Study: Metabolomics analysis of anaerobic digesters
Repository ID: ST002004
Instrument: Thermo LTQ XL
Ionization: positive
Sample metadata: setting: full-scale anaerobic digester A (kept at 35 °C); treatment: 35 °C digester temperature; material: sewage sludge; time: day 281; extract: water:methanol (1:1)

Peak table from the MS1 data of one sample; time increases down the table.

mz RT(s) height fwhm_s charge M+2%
103.955 339 8.9e3 37 - -
389.062 339 8.3e3 14 - -
60.044 340 3.0e5 12 - -
339.141 340 4.7e4 17 - -
152.959 340 1.6e4 7 - -
235.913 340 9.3e3 20 - -
371.299 340 8.3e3 15 - -
126.066 340 8.1e3 11 - -
468.389 340 7.9e3 13 - -
324.069 341 1.8e5 64 1 8
513.203 341 3.4e4 17 - -
105.042 341 2.0e4 11 - -
233.914 341 1.3e4 33 - -
590.425 341 1.1e4 75 - -
81.987 343 5.6e4 31 - -
120.966 343 2.1e4 30 - -
286.108 343 1.7e4 17 - -
267.057 343 1.1e4 14 - -
228.093 343 9.6e3 14 - -
229.101 344 4.6e4 29 - -
140.001 344 2.5e4 42 - -
379.147 344 1.7e4 21 - -
275.271 344 8.5e3 6 - -
182.948 344 1.5e4 17 - -
165.113 345 2.5e4 7 - -
251.069 345 1.1e4 27 - -
553.209 347 1.7e4 20 - -
269.107 348 2.8e4 31 - -
266.053 349 6.4e4 27 - -
448.274 349 1.3e4 15 - -
113.047 349 8.4e3 8 - -
211.109 350 9.1e3 14 - -
268.104 351 3.4e5 36 - -
101.071 351 1.2e5 27 - -
105.042 351 1.5e4 10 - -
64.016 351 8.1e3 6 - -
455.188 352 2.3e5 21 1 -
318.300 352 2.0e5 20 1 -
190.012 352 2.2e4 22 - -
114.091 352 1.6e4 22 - -
430.264 352 1.5e4 43 - -
152.959 352 1.2e4 9 - -
168.933 352 9.8e3 5 - -
522.596 352 9.8e3 6 - -
341.157 352 8.4e3 14 - -
153.053 352 8.4e3 25 - -
250.079 353 1.5e4 23 - -
124.086 354 1.9e4 34 - -
453.330 354 1.2e4 24 - -
112.054 354 9.4e3 14 - -
254.175 354 5.3e4 22 1 -
286.150 354 3.7e4 14 - -
246.242 354 2.1e4 31 - -
495.193 354 1.8e4 24 - -
308.058 354 9.7e3 12 - -
112.052 355 1.6e4 10 - -
205.874 355 7.8e3 39 - -
59.061 356 8.0e3 5 - -
104.992 357 2.6e4 11 - -
114.892 357 1.3e4 30 - -
453.325 357 9.6e3 12 - -
469.204 357 9.1e3 16 - -
463.302 357 8.8e3 16 - -
388.253 357 8.3e3 27 - -
471.186 357 7.8e3 12 - -
244.092 358 7.0e4 31 1 -
290.085 358 2.5e4 25 - -
112.895 358 2.3e4 38 - -
471.182 358 1.2e4 24 - -
371.052 358 1.1e4 24 - -
362.326 358 9.2e3 12 - -
105.042 359 1.4e4 9 - -
166.974 359 1.1e4 33 - -
101.071 360 1.5e5 11 - -
96.921 360 2.4e4 9 - -
198.922 360 8.0e3 15 - -
491.298 361 3.6e5 15 - -
114.091 361 1.6e4 37 - -
493.305 361 1.3e4 11 - -
82.052 361 8.0e3 11 - -
493.296 362 2.0e4 14 - -
498.400 362 1.8e4 6 - -
286.119 362 1.5e4 5 - -
306.059 363 1.1e5 24 1 -
104.992 363 5.0e4 9 - -
182.948 363 1.2e4 13 - -
492.301 363 8.4e4 18 - -
511.395 363 7.7e4 17 1 -
96.921 363 1.8e4 27 - -
453.354 363 1.2e4 9 - -
74.096 364 5.5e4 53 - -
475.340 364 1.5e4 18 - -
475.309 364 1.5e4 13 - -
453.334 364 1.5e4 5 - -
101.071 365 1.6e5 4 - -
111.066 365 2.4e4 18 - -
98.918 365 8.5e3 28 - -
60.044 366 2.9e5 4 - -
476.305 366 6.5e4 24 1 -
287.116 366 4.8e4 33 - -
497.234 366 2.2e4 17 1 -
481.260 366 8.3e3 20 - -
326.378 367 1.4e5 8 1 -
526.430 367 9.3e3 24 - -
112.895 368 3.1e4 21 - -
381.152 368 1.4e4 18 - -
113.071 368 1.4e4 21 - -
120.966 369 2.4e4 6 - -
463.302 369 9.0e3 15 - -
394.352 369 8.4e3 22 - -
60.044 370 2.8e5 5 - -
286.310 370 2.2e4 12 - -
81.987 370 1.4e4 15 - -
325.073 370 1.3e4 18 - -
493.304 370 1.2e4 8 - -
165.109 371 1.9e4 36 - -
164.113 371 9.5e3 12 - -
360.222 372 2.2e4 27 - -
282.048 372 1.2e4 29 - -
365.177 372 7.8e3 22 - -
407.205 373 2.4e4 39 - -
342.212 373 3.4e4 26 - -
165.109 373 2.6e4 7 - -
356.388 374 2.7e4 8 1 -
270.315 374 2.7e4 11 - -
372.346 374 9.3e3 5 - -
118.086 375 5.2e4 14 - -
332.331 375 2.8e4 8 1 -
176.139 375 2.0e4 16 - -
474.290 375 1.3e4 35 - -
74.096 376 4.0e4 22 - -
363.141 376 1.5e4 26 - -
411.321 376 9.1e3 14 - -
117.113 376 7.9e3 7 - -
302.305 377 4.1e4 10 - -
302.268 377 1.2e4 19 - -
101.071 378 3.1e5 12 - -
79.989 378 2.5e5 6 - -
60.044 379 3.0e5 14 - -
304.299 379 2.5e5 7 1 -
406.202 379 7.7e4 45 - -
288.253 379 1.5e4 34 - -
82.052 379 8.2e3 12 - -
123.091 380 1.0e5 23 - -
192.141 380 9.0e3 15 - -
114.892 380 8.9e3 9 - -
83.060 381 1.9e4 13 - -
274.306 383 1.7e4 6 - -
334.295 383 1.2e4 25 - -
104.992 384 2.4e4 4 - -
212.118 384 9.9e3 13 - -
273.223 384 9.0e3 25 - -
391.353 385 1.3e4 22 - -
113.153 385 9.3e3 16 - -
274.267 387 1.6e5 18 - -
358.342 387 2.9e4 15 - -
96.921 387 1.4e4 22 - -
275.331 387 9.5e3 21 - -
300.289 388 8.4e4 10 1 -
277.284 388 8.6e3 7 - -
274.256 389 3.6e4 18 - -
274.318 389 1.2e4 13 - -
256.256 389 9.0e3 10 - -
274.292 390 3.5e4 4 - -
274.243 390 3.3e4 10 - -
274.302 390 3.3e4 15 2 -
274.296 390 3.0e4 18 - -
274.305 390 2.9e4 10 - -
274.239 390 1.9e4 14 - -
274.315 390 1.5e4 22 - -
274.227 390 1.1e4 11 - -
526.430 390 9.2e3 9 - -
101.071 391 3.3e5 13 - -
520.331 391 5.7e4 30 - -
274.208 391 3.9e4 12 - -
274.299 391 2.5e4 13 2 -
541.261 391 2.3e4 14 - -
112.888 391 1.6e4 21 - -
275.265 391 1.1e4 17 - -
257.260 391 8.3e3 8 - -
274.281 392 1.6e5 15 1 104
275.271 392 6.2e4 17 - -
69.044 392 2.1e4 27 - -
318.278 392 1.7e4 12 - -
272.258 392 9.9e4 13 1 36
368.425 392 6.4e4 12 1 -
274.288 392 6.0e4 20 - -
112.895 392 2.1e4 26 - -
83.060 392 1.3e4 4 - -
274.295 393 3.2e4 14 - -
521.335 393 1.7e4 21 - -
242.238 393 1.6e4 12 - -
284.098 394 6.3e4 22 - -
330.311 394 2.9e4 12 - -
286.273 394 9.1e3 13 - -
256.257 395 1.6e4 5 - -
60.044 396 3.0e5 5 - -
276.280 396 1.4e5 10 - -
275.284 396 2.7e4 19 - -
322.054 396 1.6e4 19 - -
